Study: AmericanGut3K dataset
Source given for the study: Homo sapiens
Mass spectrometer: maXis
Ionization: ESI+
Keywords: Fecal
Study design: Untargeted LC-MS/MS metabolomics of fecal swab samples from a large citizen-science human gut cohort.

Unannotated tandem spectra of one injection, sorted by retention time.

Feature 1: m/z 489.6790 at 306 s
peaks = [(489.6797, 1000), (342.1183, 600), (268.0976, 494), (334.0972, 208), (328.1029, 204), (316.0866, 178), (333.1137, 174), (269.1010, 107), (298.0759, 101), (184.1124, 94), (212.1079, 84), (314.0870, 75), (343.1201, 67), (388.1070, 54), (319.0992, 52), (280.0661, 39), (335.1005, 34), (317.0893, 27)]

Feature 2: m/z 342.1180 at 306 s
peaks = [(342.1183, 1000), (268.0968, 976), (328.1013, 328), (334.0978, 313), (184.1126, 278), (316.0843, 264), (333.1147, 213), (314.0858, 209), (269.0996, 208), (212.1071, 130), (298.0730, 102), (319.0979, 86), (286.1068, 67), (280.0654, 66), (333.3345, 66), (317.0892, 51), (335.1021, 48), (185.1212, 43), (299.0782, 41), (306.1078, 39)]

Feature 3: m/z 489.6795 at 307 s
peaks = [(489.6798, 1000), (342.1190, 473), (268.0976, 421), (334.0974, 173), (328.1028, 156), (333.1147, 146), (316.0867, 139), (298.0764, 79), (269.1011, 73), (184.1126, 66), (212.1074, 64), (314.0875, 57), (343.1214, 48), (388.1078, 47), (319.0979, 41), (280.0646, 30), (317.0894, 29), (335.1007, 29)]

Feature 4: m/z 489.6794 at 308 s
peaks = [(489.6794, 1000), (342.1186, 459), (268.0974, 374), (334.0974, 156), (328.1026, 155), (316.0862, 134), (333.1136, 129), (298.0750, 68), (269.1010, 67), (314.0873, 62), (212.1074, 61), (184.1126, 58), (343.1214, 53), (388.1081, 51), (319.0977, 34), (280.0653, 31), (317.0903, 27), (335.1000, 26), (286.1076, 21), (329.1043, 19)]

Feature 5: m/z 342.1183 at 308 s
peaks = [(268.0974, 1000), (342.1200, 766), (334.0981, 343), (184.1141, 305), (328.1040, 264), (316.0863, 235), (314.0865, 224), (333.1158, 194), (269.1002, 121), (212.1093, 116), (286.1071, 104), (298.0761, 73), (319.0998, 46), (305.0771, 44), (185.1180, 41), (280.0679, 41)]

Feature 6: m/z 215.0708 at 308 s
peaks = [(215.0711, 1000), (212.1047, 352), (184.1142, 236), (204.0660, 222), (200.0359, 178), (113.9655, 98), (213.0677, 67), (206.0581, 62), (213.1100, 61), (182.0978, 53), (167.0787, 51), (168.9809, 51), (195.0544, 51), (75.0617, 46), (179.0597, 46), (196.1112, 46), (170.0949, 40), (107.0502, 38), (157.0812, 37), (194.0978, 36), (121.0170, 33), (209.0396, 33)]

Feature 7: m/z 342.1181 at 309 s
peaks = [(342.1180, 1000), (268.0985, 630), (333.1136, 272), (328.1015, 217), (316.0880, 190), (184.1135, 181), (334.0953, 164), (269.0998, 101), (314.0859, 91), (286.1071, 74), (298.0723, 70), (212.1044, 68), (280.0650, 44), (335.1060, 41), (319.0978, 40), (270.0816, 35), (329.1003, 31), (286.0793, 28), (305.0876, 26), (185.1130, 25), (340.1028, 25)]

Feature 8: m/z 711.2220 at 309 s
peaks = [(416.1026, 1000), (711.2244, 501), (398.0912, 275), (334.0966, 247), (417.1049, 222), (316.0871, 193), (298.0771, 95), (336.1185, 92), (388.0710, 85), (399.0980, 70), (280.0648, 42)]

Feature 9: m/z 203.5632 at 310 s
peaks = [(184.1160, 1000), (190.2159, 949), (139.0263, 615), (185.1089, 538)]

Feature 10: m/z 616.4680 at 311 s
peaks = [(246.9214, 1000), (616.4630, 829), (247.9322, 799), (243.9409, 628), (475.9945, 615), (245.9373, 519), (351.9588, 511), (393.9668, 499), (540.0083, 491), (289.9428, 457), (287.9474, 444), (285.9516, 323), (182.9671, 320), (274.9309, 310), (349.9682, 305), (329.9627, 295), (599.4400, 293), (311.9445, 288), (331.9598, 288), (117.0938, 273), (250.9130, 271), (210.9177, 258)]

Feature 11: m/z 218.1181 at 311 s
peaks = [(218.1190, 1000), (184.1102, 302), (215.0723, 300), (212.1062, 209), (213.0715, 188), (190.0494, 167), (204.0619, 159), (195.0593, 130), (213.1105, 103), (199.0610, 87), (182.7782, 81), (159.0883, 76), (174.0899, 74), (201.1222, 72), (216.0699, 68), (97.9910, 64), (194.0761, 64), (103.0065, 60), (186.1168, 60), (177.1113, 58), (99.0427, 56), (190.0839, 54)]

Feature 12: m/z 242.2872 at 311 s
peaks = [(242.2878, 1000), (220.9097, 79), (89.0536, 77), (153.1781, 72), (84.9581, 65), (209.1251, 65), (199.2302, 56), (159.1088, 45), (207.0059, 45), (156.0858, 43)]

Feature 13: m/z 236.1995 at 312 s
peaks = [(236.2009, 1000), (219.1792, 123), (150.1271, 102), (133.1038, 90), (147.1103, 84), (97.9897, 74), (152.1373, 74), (121.0825, 70), (184.0733, 70), (215.0750, 70), (79.0165, 68), (117.0709, 57), (190.0462, 57), (212.9300, 55), (212.1051, 53), (224.0708, 53), (110.0987, 51), (223.9017, 51), (105.0684, 49), (91.0535, 47), (151.1293, 47), (124.0834, 45)]

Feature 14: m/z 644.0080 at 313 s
peaks = [(336.1198, 1000), (268.0998, 379), (314.1367, 201), (644.0065, 198), (315.1436, 89), (587.7066, 57), (503.8619, 56), (301.0269, 53), (335.9292, 53), (535.9860, 53), (242.0322, 51), (386.9909, 48), (203.1437, 46), (456.9892, 46), (204.9885, 42), (383.0416, 42), (624.1152, 42)]

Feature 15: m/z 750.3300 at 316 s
peaks = [(336.1211, 1000), (337.1235, 185), (437.1999, 169), (323.0745, 93), (485.5826, 79), (526.2433, 77), (285.8463, 72), (539.9595, 70), (699.9116, 70), (704.9417, 70), (258.9658, 65), (652.6586, 65), (126.0635, 63), (616.9793, 63), (156.0496, 61), (729.0218, 59), (335.0131, 56), (480.0362, 56), (662.9852, 56), (100.9493, 54), (270.9974, 54), (438.1943, 54)]

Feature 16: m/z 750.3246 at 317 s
peaks = [(336.1172, 1000), (437.1946, 409), (337.1259, 316), (438.1961, 83), (253.1023, 56), (439.2048, 56), (111.0798, 53), (472.9953, 45), (376.8380, 43), (506.7085, 43), (622.0103, 43), (222.9761, 42), (317.1566, 42), (355.2447, 42)]

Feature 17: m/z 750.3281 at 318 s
peaks = [(336.1201, 1000), (437.1948, 350), (337.1248, 165), (438.1917, 125), (599.5844, 67), (171.0078, 43)]

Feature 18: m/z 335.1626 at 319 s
peaks = [(335.1648, 1000), (227.2001, 127), (221.1299, 94), (121.0532, 87), (313.0251, 85), (201.1478, 80), (291.0029, 80), (214.1175, 75), (308.0877, 70), (192.1320, 68), (318.2393, 63), (203.0709, 59), (252.0935, 56), (169.0660, 54), (185.1343, 54), (325.1167, 54), (317.2118, 49), (333.2003, 49)]

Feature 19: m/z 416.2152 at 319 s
peaks = [(119.0852, 1000), (135.0815, 299), (120.0891, 75), (204.0444, 71), (136.0852, 60), (117.0723, 57), (107.0819, 55), (276.7448, 53), (281.1348, 53), (113.0944, 52), (405.2820, 52), (133.1021, 50), (240.8792, 50), (327.0811, 50), (221.0831, 48), (397.3286, 48), (416.2188, 48), (111.0450, 46), (101.0633, 44), (133.0678, 44), (147.0659, 44), (210.8898, 44)]

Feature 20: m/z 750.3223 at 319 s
peaks = [(336.1198, 1000), (437.1920, 659), (337.1234, 363), (438.2019, 268), (226.0481, 112), (99.9883, 101), (441.1854, 96), (713.9737, 87), (338.1192, 85), (449.0794, 85), (566.5865, 85), (288.8958, 79), (489.1579, 68), (309.1022, 66), (441.0984, 66), (400.2444, 63), (723.9958, 60), (240.1317, 57), (335.1591, 57), (463.0235, 57), (707.6887, 57), (351.9690, 52)]

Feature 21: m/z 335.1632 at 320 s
peaks = [(335.1644, 1000), (308.0853, 79), (227.2059, 56), (261.2220, 49), (202.0786, 41), (333.1909, 39), (327.3593, 38), (132.0575, 36), (185.9428, 36), (317.0995, 35), (289.8757, 33), (217.1053, 32), (267.1676, 32), (129.0687, 30), (259.1769, 29), (239.1198, 28), (309.0930, 28), (133.0833, 27), (229.0921, 27), (267.7418, 27), (275.1130, 27), (297.2254, 27)]

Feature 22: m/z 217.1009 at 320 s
peaks = [(91.0550, 1000), (107.0481, 894), (163.0576, 830), (87.0800, 723), (117.0719, 723), (169.9483, 638), (209.0460, 596), (204.0650, 575), (211.9955, 575), (156.1794, 553), (185.1211, 532), (133.1019, 511), (174.9528, 511), (213.0647, 511), (138.8840, 468), (195.9948, 426), (176.8982, 362)]

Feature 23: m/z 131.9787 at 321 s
peaks = [(86.0963, 1000), (121.9915, 81), (105.0359, 78), (87.0992, 75)]

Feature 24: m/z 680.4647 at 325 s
peaks = [(680.4616, 1000), (336.1119, 143), (469.9668, 79), (622.0365, 74), (127.0181, 64), (678.4898, 62), (216.1014, 52), (290.2488, 52), (666.2336, 52), (648.8214, 50), (331.2096, 47), (440.0833, 47), (601.2067, 47), (457.9979, 45), (597.0250, 45), (639.0134, 45), (663.8888, 45), (658.9362, 43), (293.0464, 41), (393.1859, 41), (334.0908, 40), (202.0474, 38)]

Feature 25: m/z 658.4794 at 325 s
peaks = [(117.0910, 1000), (175.1341, 507), (407.2980, 247), (233.1723, 184), (99.0777, 163), (291.2150, 149), (135.1050, 141), (115.0739, 135), (658.4714, 127), (234.1779, 125), (636.0107, 114), (530.1648, 106), (378.9692, 100), (145.0463, 89), (515.9904, 89), (140.0699, 87), (588.7841, 84), (517.1425, 76), (601.3951, 76), (315.1926, 73), (326.9777, 73), (388.2686, 73)]

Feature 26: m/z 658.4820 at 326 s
peaks = [(175.1326, 1000), (117.0891, 425), (233.1748, 286), (291.2055, 201), (658.4856, 168), (349.2630, 112), (582.5959, 112), (655.9634, 97), (393.1600, 89), (523.9715, 89), (620.9278, 86), (292.2054, 80), (309.2184, 80), (159.1116, 77), (175.1076, 77), (298.9988, 77), (537.1540, 77), (580.0937, 77), (349.1383, 74), (335.0054, 71), (121.0269, 68), (418.2190, 68)]

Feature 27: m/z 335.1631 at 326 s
peaks = [(335.1616, 1000), (251.1721, 104), (259.1506, 104), (134.0964, 101), (209.9454, 101), (95.0852, 91), (273.1096, 91), (183.0606, 84), (247.0883, 84), (333.2089, 81), (313.1492, 74), (143.9963, 70), (213.0424, 64), (169.8688, 57), (301.6910, 57), (284.8899, 54), (332.9521, 54)]

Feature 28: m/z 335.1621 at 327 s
peaks = [(335.1600, 1000), (308.0918, 48), (274.8243, 40), (321.1432, 38), (231.1007, 34), (226.9746, 32), (189.0543, 31), (195.1194, 31), (155.1090, 30), (284.8560, 30), (233.1193, 29), (259.0872, 28), (331.2131, 28), (151.0970, 27), (199.1635, 25), (333.2287, 23), (258.1530, 19), (299.1987, 19), (332.2075, 18), (221.1401, 17), (333.1629, 17), (203.1276, 16)]

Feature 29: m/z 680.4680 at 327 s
peaks = [(680.4641, 1000), (258.0363, 57), (218.0439, 55), (491.0400, 55), (677.5109, 55), (338.8156, 52), (678.2866, 50), (474.0869, 48), (480.8840, 48), (506.4873, 48), (529.3281, 48), (385.2734, 47), (410.9568, 45), (567.0861, 45), (193.9190, 43), (196.8638, 42), (273.0437, 40), (381.0360, 40), (376.9227, 38), (259.9956, 37), (569.0110, 37), (575.8777, 37)]

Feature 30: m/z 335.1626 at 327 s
peaks = [(335.1621, 1000), (275.1907, 27), (133.0653, 23), (114.9187, 21), (145.0997, 21), (226.0437, 21), (277.1816, 21), (314.0922, 21), (332.0160, 21), (333.1955, 21), (123.1154, 20), (117.0664, 19), (319.2902, 19), (151.0511, 18), (208.1977, 18), (308.0927, 18), (231.1108, 16), (331.2126, 16), (312.1026, 15), (268.0938, 13)]

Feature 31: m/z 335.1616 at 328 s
peaks = [(335.1629, 1000), (195.1165, 18), (319.2145, 18), (316.8279, 17), (215.0152, 17), (195.0139, 16), (279.2375, 16), (275.0871, 15), (148.8959, 14), (303.2314, 14), (258.0986, 13), (182.0304, 13), (281.2434, 13), (333.1898, 13), (296.1432, 12), (306.2663, 10)]

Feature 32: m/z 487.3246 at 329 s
peaks = [(487.3216, 1000), (268.0481, 115), (485.2224, 108), (161.0942, 105), (270.9841, 99), (445.2799, 90), (346.8606, 87), (394.2039, 87), (438.2296, 87), (175.0639, 77), (443.0152, 77), (465.2500, 74), (459.0725, 71), (308.9695, 65), (439.1898, 65), (338.1874, 62), (451.0129, 62), (291.0220, 53), (400.7731, 50)]

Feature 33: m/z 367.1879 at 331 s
peaks = [(367.1839, 1000), (309.2423, 106), (229.0763, 91), (245.1407, 88), (264.1244, 88), (303.0730, 82), (171.1284, 76), (149.1308, 73), (167.9403, 73), (349.3262, 73), (274.9923, 70), (327.1934, 70), (154.9835, 67), (341.1408, 67), (284.0811, 65), (247.0811, 59), (331.0198, 59), (325.1876, 50), (365.0469, 50), (365.1730, 50)]

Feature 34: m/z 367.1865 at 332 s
peaks = [(367.1880, 1000), (197.0766, 105), (349.0074, 95), (225.1664, 93), (199.1648, 83), (231.0218, 81), (117.0812, 76), (199.0120, 71), (74.9313, 69), (116.1190, 62), (241.1823, 60), (294.9730, 60), (182.0562, 50), (209.8904, 50), (200.1036, 48), (349.0582, 43), (339.2238, 38)]

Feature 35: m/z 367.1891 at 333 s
peaks = [(367.1893, 1000), (365.1682, 122), (215.9150, 63), (299.1629, 55), (365.2501, 55), (191.0794, 53), (137.0062, 48), (240.1546, 43), (133.1031, 40), (151.0932, 40), (117.0823, 31), (347.2902, 31), (350.3135, 29), (246.8958, 27), (175.0502, 26), (177.0945, 26)]

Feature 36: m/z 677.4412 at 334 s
peaks = [(677.4454, 1000), (336.1211, 214), (675.5150, 211), (367.1912, 157), (674.5371, 105), (307.9197, 90), (395.0327, 87), (521.0618, 87), (622.0305, 87), (169.1015, 84), (241.0770, 84), (265.0329, 84), (497.8429, 81), (617.9958, 78), (419.1350, 75), (664.1901, 75), (272.8842, 72), (351.1098, 69), (393.1924, 69), (565.0105, 69), (310.1416, 66), (323.1718, 66)]

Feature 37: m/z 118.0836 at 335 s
peaks = [(118.0857, 1000), (116.0518, 62), (76.9254, 41)]

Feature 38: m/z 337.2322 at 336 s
peaks = [(335.1613, 1000), (308.0908, 110), (319.2847, 90), (195.1183, 88), (155.1563, 80), (325.1495, 80), (335.2698, 78), (162.0102, 69), (322.0075, 67), (265.1341, 65), (217.1166, 63), (305.9922, 61), (294.2776, 59), (165.0681, 53), (244.2123, 51), (135.0372, 49), (318.0330, 49), (295.1995, 47), (144.9851, 45), (205.1004, 45), (289.1329, 45), (258.0844, 43)]

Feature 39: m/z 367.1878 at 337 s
peaks = [(367.1868, 1000), (348.8756, 85), (309.8011, 77), (289.0729, 69), (273.1643, 53), (303.2130, 53), (365.2516, 53), (326.9906, 51), (180.1562, 47), (266.9898, 47), (226.8427, 45), (353.1261, 45), (255.1670, 43), (305.0634, 43), (315.9885, 42), (339.2223, 40), (209.1168, 38), (324.1299, 32)]

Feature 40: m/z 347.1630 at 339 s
peaks = [(347.1598, 1000), (121.0648, 112), (113.0923, 98), (227.2051, 96), (309.0108, 96), (147.1182, 90), (267.0428, 82), (269.1437, 82), (131.0831, 79), (289.1566, 79), (154.0195, 74), (205.0983, 68), (198.0983, 63), (316.9372, 63), (148.1204, 60), (311.2021, 57), (324.0073, 52), (263.1378, 49), (220.0998, 46), (159.1190, 44)]

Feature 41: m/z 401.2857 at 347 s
peaks = [(401.2876, 1000), (367.0185, 105), (299.2612, 86), (366.9803, 86), (362.0704, 83), (158.9380, 81), (371.9837, 81), (378.0133, 81), (178.9986, 78), (133.9764, 76), (323.1290, 74), (243.9336, 69), (237.1966, 64), (335.9989, 64), (399.2496, 59), (99.9851, 54), (399.1995, 54), (204.9344, 51), (245.9427, 51), (274.9917, 51), (357.0002, 47), (251.0827, 44)]

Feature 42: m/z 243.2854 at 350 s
peaks = [(243.2847, 1000), (85.0992, 205), (130.1263, 192), (123.1165, 180), (151.1178, 173), (225.2096, 173), (79.0520, 154), (165.1500, 135), (77.0041, 128), (84.9577, 115), (81.0624, 109)]

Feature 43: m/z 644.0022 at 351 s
peaks = [(644.0095, 1000), (387.2598, 146), (351.9704, 125), (513.1930, 107), (101.0579, 98), (426.1435, 98), (305.0403, 95), (640.9928, 83), (232.1366, 80), (353.2078, 80), (512.2040, 80), (235.0970, 74), (80.9560, 65), (346.1104, 62), (428.8423, 62), (543.1539, 62), (323.0672, 60), (520.8666, 60), (231.0072, 57), (348.2591, 54), (463.2568, 54), (538.9066, 54)]

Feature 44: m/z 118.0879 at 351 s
peaks = [(118.0855, 1000), (117.0706, 205), (118.0586, 71)]

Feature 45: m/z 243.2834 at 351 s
peaks = [(243.2859, 1000), (85.0996, 419), (174.0535, 181), (178.0617, 162), (220.0997, 148), (224.1651, 129), (130.1566, 124), (202.0729, 119), (227.1248, 86)]

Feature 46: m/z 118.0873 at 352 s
peaks = [(118.0878, 1000), (117.0690, 133), (118.0570, 64)]

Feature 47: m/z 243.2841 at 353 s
peaks = [(116.0609, 1000), (178.2178, 977), (85.0968, 837), (226.2235, 767), (155.9710, 675), (202.1258, 628), (160.0248, 581), (86.1005, 558), (123.0792, 558), (115.0538, 488), (182.9964, 442), (183.9669, 442)]

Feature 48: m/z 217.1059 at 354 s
peaks = [(217.1050, 1000), (134.8876, 93), (156.0666, 87), (173.0912, 87), (172.9555, 70), (189.1173, 70), (156.1733, 65), (183.1170, 65), (111.0456, 62), (139.0565, 59), (154.9393, 59), (195.1406, 59)]

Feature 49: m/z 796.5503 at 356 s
peaks = [(796.5509, 1000), (381.1996, 136), (159.1056, 125), (281.1649, 121), (469.3081, 121), (792.6404, 118), (753.8240, 114), (565.0911, 107), (341.9857, 104), (792.5891, 104), (271.1114, 100), (303.6941, 100), (161.0861, 96), (670.7071, 96), (405.1553, 93), (226.1616, 89), (532.2701, 86), (793.7885, 86), (401.8407, 82), (460.5600, 82), (509.1844, 79), (89.0586, 75)]

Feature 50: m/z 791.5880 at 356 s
peaks = [(791.5809, 1000), (117.0900, 680), (118.0971, 390), (523.3904, 390), (176.1353, 380), (329.3109, 350), (233.1694, 300), (362.8996, 290), (542.2830, 270), (647.2449, 260), (734.0259, 260), (169.0818, 240), (399.1259, 240), (747.0377, 240), (291.2136, 220), (708.9099, 220), (789.5422, 220), (549.7060, 210), (491.9897, 200), (446.2559, 190), (716.9788, 190), (680.3862, 180)]

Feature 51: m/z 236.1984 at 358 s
peaks = [(236.2021, 1000), (161.1322, 56), (120.0783, 53), (105.0708, 50), (179.1089, 50), (143.0826, 48), (84.0447, 41), (128.0608, 41), (91.0548, 38), (214.9807, 38), (121.1007, 36), (160.0569, 36), (219.1710, 36), (150.1291, 35), (207.0898, 32), (219.1146, 32), (223.9830, 26)]

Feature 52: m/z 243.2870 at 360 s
peaks = [(243.2852, 1000), (158.0644, 400), (214.0829, 352), (88.9167, 324), (109.0998, 267), (134.9380, 248), (179.0804, 248), (213.0812, 219), (200.1125, 181), (204.0920, 171)]

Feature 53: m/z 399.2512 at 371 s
peaks = [(299.1647, 1000), (399.2542, 647), (199.0729, 387), (379.3130, 244), (397.3353, 205), (300.1645, 197), (366.9940, 143), (101.0960, 109), (335.0338, 104), (143.0079, 101), (357.0960, 101), (360.0151, 96), (376.9943, 94), (397.2800, 94), (217.0744, 86), (331.9604, 83), (361.1228, 83), (381.0216, 81), (116.9616, 78), (200.0755, 78), (171.1195, 75), (134.9716, 68)]

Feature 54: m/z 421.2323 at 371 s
peaks = [(421.2356, 1000), (321.1379, 132), (221.0591, 103), (380.0262, 91), (225.9962, 80), (322.1345, 80), (248.9373, 78), (175.1246, 76), (222.0610, 74), (303.1600, 71), (211.9393, 67), (175.1467, 62), (363.2108, 56), (146.9802, 54), (365.1259, 51), (382.0973, 51), (221.0202, 49), (362.6860, 49), (240.2349, 47), (299.9200, 47), (404.0178, 47), (418.3956, 47)]

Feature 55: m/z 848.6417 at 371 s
peaks = [(848.6323, 1000), (117.0900, 308), (433.2297, 231), (211.2054, 218), (317.2050, 212), (541.2363, 186), (782.9409, 186), (118.0928, 179), (168.1468, 179), (407.3047, 179), (839.4243, 173), (233.1839, 167), (845.5157, 160), (321.2441, 154), (653.2418, 154), (755.8553, 154), (831.6045, 154), (798.9701, 147), (341.2676, 122), (454.2350, 122), (479.9591, 122), (584.5898, 122)]

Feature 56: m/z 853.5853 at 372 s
peaks = [(853.5917, 1000), (807.9908, 79), (800.5412, 72), (117.0671, 70), (359.1654, 70), (216.1604, 56), (201.1155, 55), (514.7316, 55), (577.1564, 55), (106.1039, 49), (170.9738, 49), (233.1500, 49), (259.0470, 49), (416.0044, 49), (447.2862, 47), (432.9360, 45), (694.0082, 45), (613.1953, 43), (217.1225, 41), (595.6381, 41), (672.9469, 41), (392.0679, 40)]

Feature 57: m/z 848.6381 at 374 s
peaks = [(848.6271, 1000), (807.9979, 186), (357.2265, 125), (117.0895, 122), (293.7784, 104), (809.0085, 99), (223.1147, 90), (758.1346, 90), (773.7428, 90), (660.1140, 87), (553.2072, 84), (828.0739, 84), (625.3058, 81), (341.2330, 78), (659.1202, 78), (203.0130, 72), (233.1515, 72), (375.2425, 72), (836.9615, 72), (211.0763, 70), (506.9177, 70), (622.0389, 70)]

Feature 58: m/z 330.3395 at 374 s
peaks = [(77.0049, 1000), (95.0170, 712), (222.9104, 575), (249.8282, 452), (274.1766, 370), (147.0892, 342), (328.3257, 329), (88.0733, 315), (328.2343, 315), (167.0221, 260), (105.0695, 247)]

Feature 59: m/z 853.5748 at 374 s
peaks = [(853.5865, 1000), (849.6893, 52), (118.0933, 48), (562.8712, 48), (376.8013, 47), (597.8898, 47), (423.0410, 45), (850.5829, 45), (234.0849, 44), (849.5714, 44), (798.5145, 43), (226.9669, 41), (227.1207, 40), (505.2097, 40), (808.0116, 40), (719.5016, 39), (722.8351, 39), (759.0866, 37), (849.6375, 37), (205.1124, 36), (459.4649, 36), (236.9609, 32)]

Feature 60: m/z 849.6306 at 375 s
peaks = [(849.6267, 1000), (808.0757, 476), (808.0043, 429), (258.1958, 381), (523.3916, 381), (175.1357, 357), (187.1425, 357), (465.6645, 345), (483.1855, 333), (282.1301, 321), (246.9317, 310), (831.5997, 310), (214.9134, 286), (291.0857, 274), (790.9881, 274), (407.2975, 262), (420.1191, 262), (319.0771, 250), (465.3295, 250), (548.8030, 250), (736.2814, 250), (810.0027, 250)]

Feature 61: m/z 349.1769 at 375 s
peaks = [(349.1783, 1000), (347.1296, 123), (129.0721, 95), (336.2548, 84), (195.0158, 74), (199.1709, 74), (283.0050, 72), (255.9233, 66), (161.1339, 64), (170.0616, 64), (278.8864, 54), (286.8273, 54)]

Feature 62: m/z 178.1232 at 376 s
peaks = [(178.1244, 1000), (119.0471, 225), (105.0680, 95), (131.0838, 90), (91.0602, 87), (120.0497, 85), (95.0851, 80), (152.9670, 76), (137.0826, 66), (138.1287, 64)]

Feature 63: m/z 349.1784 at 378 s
peaks = [(349.1781, 1000), (323.2417, 38), (227.2090, 37), (171.1199, 36), (104.9678, 35), (164.0804, 29), (178.8921, 29), (245.9294, 29), (323.3586, 29), (326.1779, 29), (347.2053, 26), (95.0119, 23), (221.1908, 23), (286.8607, 20), (230.7744, 18)]
